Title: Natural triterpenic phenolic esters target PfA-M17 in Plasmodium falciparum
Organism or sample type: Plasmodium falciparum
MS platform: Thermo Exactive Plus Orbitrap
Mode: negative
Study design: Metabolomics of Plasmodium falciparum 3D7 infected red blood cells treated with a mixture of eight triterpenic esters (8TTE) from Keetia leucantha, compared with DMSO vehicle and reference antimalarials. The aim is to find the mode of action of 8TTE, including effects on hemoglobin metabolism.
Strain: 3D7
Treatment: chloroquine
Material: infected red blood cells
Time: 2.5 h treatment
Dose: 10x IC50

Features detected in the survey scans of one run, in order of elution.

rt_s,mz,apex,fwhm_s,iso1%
1182,480.342,7.3e5,10,-
1182,321.194,5.6e5,6,-
1182,396.237,5.4e5,44,-
1182,581.524,5.2e5,3,-
1182,265.180,5.1e5,6,-
1182,424.353,4.6e5,6,-
1183,369.274,4.0e6,18,-
1183,313.248,3.8e6,6,18
1183,314.233,2.1e6,6,18
1183,608.535,1.8e6,4,37
1183,290.188,6.1e5,3,-
1183,348.264,4.5e5,7,-
1183,481.363,4.4e5,4,-
1184,557.487,3.0e6,5,34
1184,371.253,2.4e6,27,-
1184,373.233,1.4e6,5,-
1184,544.431,1.1e6,4,34
1185,281.222,4.1e6,5,17
1185,317.199,3.1e6,4,17
1185,365.243,1.8e6,15,26
1185,485.394,1.4e6,4,27
1185,530.415,1.4e6,4,29
1185,499.373,1.3e6,5,28
1185,542.415,7.5e5,4,-
1185,546.410,5.7e5,4,-
1185,527.404,5.1e5,4,-
1185,544.394,4.5e5,3,-
1185,525.389,3.1e6,5,30
1185,291.196,2.1e6,4,14
1185,335.203,2.1e6,5,-
1185,514.420,1.6e6,4,32
1185,459.342,1.3e6,5,26
1185,598.441,1.2e6,5,30
1185,596.462,9.9e5,5,33
1185,365.279,9.9e5,7,-
1185,584.462,8.8e5,5,35
1185,556.431,8.8e5,4,37
1185,401.256,8.5e5,6,-
1185,529.384,8.3e5,6,-
1185,389.301,7.9e5,5,-
1185,477.353,7.7e5,5,-
1185,600.457,7.4e5,6,35
1185,508.373,7.4e5,6,-
1185,540.399,6.8e5,7,-
1185,497.394,6.0e5,6,-
1185,570.446,5.0e5,4,-
1185,338.269,4.9e5,5,-
1185,510.389,4.7e5,6,-
1185,540.436,4.5e5,3,-
1185,443.347,4.3e5,8,-
1186,336.199,4.0e6,5,-
1186,265.191,3.3e6,5,15
1186,531.399,3.0e6,5,30
1186,511.373,1.4e6,6,33
1186,582.446,9.7e5,11,33
1186,471.378,6.6e5,16,-
1186,528.399,6.1e5,5,-
1186,586.478,6.0e5,4,-
1186,566.451,5.9e5,6,-
1186,527.368,5.6e5,13,-
1186,516.399,5.6e5,5,-
1186,554.415,4.9e5,5,-
1186,568.430,6.6e5,7,-
1187,483.378,3.9e6,4,29
1187,501.389,2.2e6,6,31
1187,487.410,1.8e6,4,31
1187,515.404,1.6e6,5,25
1187,324.253,8.0e5,15,-
1187,279.243,6.2e5,4,-
1187,459.110,5.5e5,6,57
1187,457.399,5.4e5,15,-
1187,345.238,2.3e6,5,16
1187,337.212,6.7e5,7,-
1187,539.404,4.9e5,8,-
1188,369.310,1.6e6,8,21
1188,451.352,7.9e5,6,-
1189,337.248,4.4e6,5,19
1189,341.196,3.0e6,5,18
1189,256.227,2.9e6,5,16
1189,336.253,1.8e6,7,20
1189,564.436,1.0e6,5,35
1189,306.183,9.3e5,5,-
1189,292.203,9.3e5,5,-
1189,577.420,8.9e5,5,-
1189,250.152,8.2e5,4,-
1189,661.550,7.7e5,4,42
1189,561.388,7.5e5,5,-
1189,318.170,6.0e5,4,-
1189,410.301,4.3e5,10,-
1189,279.207,4.7e6,7,18
1189,334.237,3.4e6,5,21
1189,340.248,1.9e6,20,19
1189,283.190,1.7e6,5,16
1189,422.289,1.6e6,5,25
1189,553.420,1.5e6,4,34
1189,652.488,1.3e6,5,42
1189,388.231,1.2e6,5,-
1189,567.435,1.2e6,6,27
1189,539.441,7.5e5,3,-
1189,387.235,5.4e5,6,-
